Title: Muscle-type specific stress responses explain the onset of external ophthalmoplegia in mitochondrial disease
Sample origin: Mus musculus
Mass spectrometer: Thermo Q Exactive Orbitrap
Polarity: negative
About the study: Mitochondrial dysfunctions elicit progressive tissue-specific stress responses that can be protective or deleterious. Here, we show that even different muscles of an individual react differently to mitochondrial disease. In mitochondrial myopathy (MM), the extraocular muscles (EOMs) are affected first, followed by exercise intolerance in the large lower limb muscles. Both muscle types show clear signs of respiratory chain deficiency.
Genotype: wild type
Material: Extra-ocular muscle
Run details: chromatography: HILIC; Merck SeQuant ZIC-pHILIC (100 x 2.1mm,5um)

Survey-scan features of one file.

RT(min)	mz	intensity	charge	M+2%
13.99	280.882	3.4e5	-	-
13.99	74.025	2.3e5	-	-
14.01	244.906	4.7e6	-	-
14.01	117.020	3.1e5	-	-
14.01	516.798	2.6e5	-	-
14.03	200.942	2.0e6	-	-
14.03	388.852	7.2e5	-	-
14.03	306.868	3.0e5	-	-
14.03	538.779	2.9e5	-	-
14.03	90.972	1.9e5	-	-
14.05	139.976	4.1e6	-	-
14.05	206.911	1.0e6	-	-
14.05	119.002	3.7e5	-	-
14.05	328.850	3.3e5	-	-
14.07	266.913	7.5e5	-	-
14.09	448.789	4.3e5	-	-
14.09	472.834	3.4e5	-	-
14.09	59.025	1.6e5	-	-
14.11	138.941	6.0e6	-	-
14.11	60.981	4.5e6	-	-
14.11	60.980	2.8e6	-	-
14.11	260.880	2.4e6	-	-
14.11	222.924	4.5e5	-	-
14.11	244.932	3.8e5	-	-
14.13	139.976	4.8e6	-	-
14.13	95.986	4.2e6	-	-
14.13	366.844	8.7e5	-	-
14.13	382.818	3.6e5	-	-
14.13	129.018	3.2e5	-	-
14.13	196.926	2.7e5	-	-
14.15	236.861	1.1e6	-	-
14.17	222.885	9.7e5	-	-
14.17	366.870	3.8e5	-	-
14.17	179.056	3.5e5	-	-
14.19	144.975	3.8e6	-	-
14.19	198.905	2.4e6	-	-
14.19	156.952	6.3e5	-	-
14.19	134.926	4.1e5	-	-
14.19	59.985	2.9e5	-	-
14.21	160.949	5.3e6	-	-
14.21	304.870	1.8e6	-	-
14.21	240.890	6.0e5	-	-
14.21	262.878	5.0e5	-	-
14.21	200.903	3.9e5	-	-
14.21	180.952	2.8e5	-	-
14.21	382.844	2.6e5	-	-
14.21	75.009	2.6e5	-	-
14.21	336.818	2.2e5	-	-
14.23	220.887	6.0e6	-	-
14.23	60.998	2.4e6	-	-
14.23	320.844	9.5e5	-	-
14.23	282.887	8.3e5	-	-
14.23	161.958	6.8e5	-	-
14.23	174.918	6.3e5	-	-
14.23	216.916	3.7e5	-	-
14.25	60.988	2.5e6	-	-
14.25	326.852	1.8e6	-	-
14.25	154.915	8.8e5	-	-
14.25	140.940	5.2e5	-	-
14.25	256.863	4.4e5	-	-
14.25	103.015	2.8e5	-	-
14.27	56.996	6.1e6	-	-
14.27	404.826	5.8e5	-	-
14.27	276.854	5.3e5	-	-
14.27	97.984	4.7e5	-	-
14.27	260.905	4.3e5	-	-
14.27	426.808	3.0e5	-	-
14.27	213.078	2.7e5	-	-
14.29	342.826	8.0e5	-	-
14.31	84.009	1.2e6	-	-
14.31	141.974	4.8e5	-	-
14.31	102.056	4.4e5	-	-
14.35	238.859	2.6e5	-	-
14.37	60.988	1.8e6	-	-
14.37	118.958	8.0e5	-	-
14.38	115.040	4.6e5	-	-
14.38	116.072	3.4e5	-	-
14.38	183.965	3.2e5	-	-
14.40	138.942	4.8e6	-	-
14.40	72.970	1.8e6	-	-
14.40	358.799	2.4e5	-	-
14.40	161.953	2.0e5	-	-
14.42	162.948	5.5e5	-	-
14.44	60.997	1.7e6	-	-
14.46	60.990	1.7e6	-	-
14.46	61.012	4.1e5	-	-
14.48	60.930	4.4e5	-	-
14.48	73.030	2.1e5	-	-
14.52	56.996	5.8e6	-	-
14.52	160.949	4.0e6	-	-
14.54	87.045	3.5e5	-	-
14.56	180.952	2.0e5	-	-
14.60	136.962	2.3e5	-	-
14.62	101.025	2.7e5	-	-
14.66	98.967	2.3e5	-	-
14.68	147.030	2.8e5	-	-
14.70	91.649	1.7e5	-	-
14.78	74.025	2.8e5	-	-
14.80	74.994	2.6e5	-	-
14.80	179.056	2.3e5	-	-
14.84	60.981	5.3e6	-	-
14.88	122.968	1.6e6	-	-
14.90	87.045	2.2e5	-	-
14.96	60.980	3.9e6	-	-
14.96	103.015	2.8e5	-	-
15.00	60.021	3.5e5	-	-
15.00	237.124	2.6e5	-	-
15.00	91.649	1.8e5	-	-
15.02	144.975	1.7e6	-	-
15.02	75.009	3.4e5	-	-
15.02	102.056	2.7e5	-	-
15.10	101.025	3.7e5	-	-
15.12	166.054	3.8e5	-	-
15.14	131.083	4.7e5	-	-
15.20	60.981	4.6e6	-	-
15.22	61.006	5.2e6	-	-
15.25	134.961	2.5e5	-	-
15.27	74.994	3.8e5	-	-
15.31	98.967	3.0e5	-	-
15.31	85.030	2.9e5	-	-
15.31	103.015	2.8e5	-	-
15.35	227.202	2.6e5	-	-
15.41	87.045	2.5e5	-	-
15.43	60.991	6.1e6	-	-
15.43	112.938	5.9e5	-	-
15.47	237.124	2.6e5	-	-
15.49	112.938	2.3e6	-	-
15.51	60.995	6.2e6	-	-
15.51	61.006	4.8e6	-	-
15.53	101.025	3.8e5	-	-
15.61	111.930	1.0e6	-	-
15.61	134.919	7.1e5	-	-
15.61	133.014	2.9e5	-	-
15.61	150.893	2.6e5	-	-
15.61	91.648	1.5e5	-	-
15.63	114.933	1.4e6	-	-
15.63	113.937	2.5e5	-	-
15.65	103.015	2.4e5	-	-
15.68	84.009	1.3e6	-	-
15.76	60.981	5.5e6	-	-
15.78	60.988	1.9e6	-	-
15.78	80.965	8.0e5	-	-
15.80	60.997	1.8e6	-	-
15.80	59.985	3.0e5	-	-
15.80	147.030	2.4e5	-	-
15.84	61.006	4.9e6	-	-
15.90	74.025	2.9e5	-	-
15.94	98.967	2.4e5	-	-
16.02	91.649	2.0e5	-	-
16.10	101.025	4.6e5	-	-
16.10	102.056	3.1e5	-	-
16.12	338.989	3.2e5	-	-
16.14	129.092	1.9e5	-	-
16.16	75.009	3.6e5	-	-
16.18	85.030	4.2e5	-	-
16.20	62.013	2.6e5	-	-
16.24	237.124	3.1e5	-	-
16.28	73.030	3.0e5	-	-
16.30	147.030	2.5e5	-	-
16.35	115.077	3.3e5	-	-
16.37	133.014	3.6e5	-	-
16.39	145.098	3.6e6	1	-
16.39	115.040	4.5e5	-	-
16.41	94.981	1.2e6	-	-
16.41	227.202	2.8e5	-	-
16.45	61.006	2.2e6	-	-
16.45	60.998	2.2e6	-	-
16.45	129.019	2.6e5	-	-
16.49	179.056	3.1e5	-	-
16.49	134.961	2.1e5	-	-
16.55	61.056	4.5e5	-	-
16.69	60.988	2.4e6	-	-
16.71	60.989	1.8e6	-	-
16.73	61.006	4.3e6	-	-
16.73	227.201	2.9e5	-	-
16.73	102.056	2.5e5	-	-
16.79	152.927	2.0e5	-	-
16.81	194.946	2.9e5	-	-
16.81	209.030	2.3e5	-	-
16.83	60.988	1.8e6	-	-
16.83	74.025	2.1e5	-	-
16.91	91.649	1.9e5	-	-
16.95	115.077	3.6e5	-	-
16.95	60.021	2.6e5	-	-
16.95	179.056	2.1e5	-	-
16.97	102.056	2.9e5	-	-
17.01	59.985	2.1e5	-	-
17.03	61.006	5.6e6	-	-
17.03	60.988	1.4e6	-	-
17.03	131.083	4.5e5	-	-
17.07	173.104	4.8e6	1	-
17.13	103.015	2.3e5	-	-
17.15	101.025	2.9e5	-	-
17.21	116.072	2.8e5	-	-
17.21	227.202	2.4e5	-	-
17.24	103.040	1.9e5	-	-
17.30	179.056	2.5e5	-	-
17.30	74.025	2.0e5	-	-
17.34	60.021	2.9e5	-	-
17.36	56.996	1.8e5	-	-
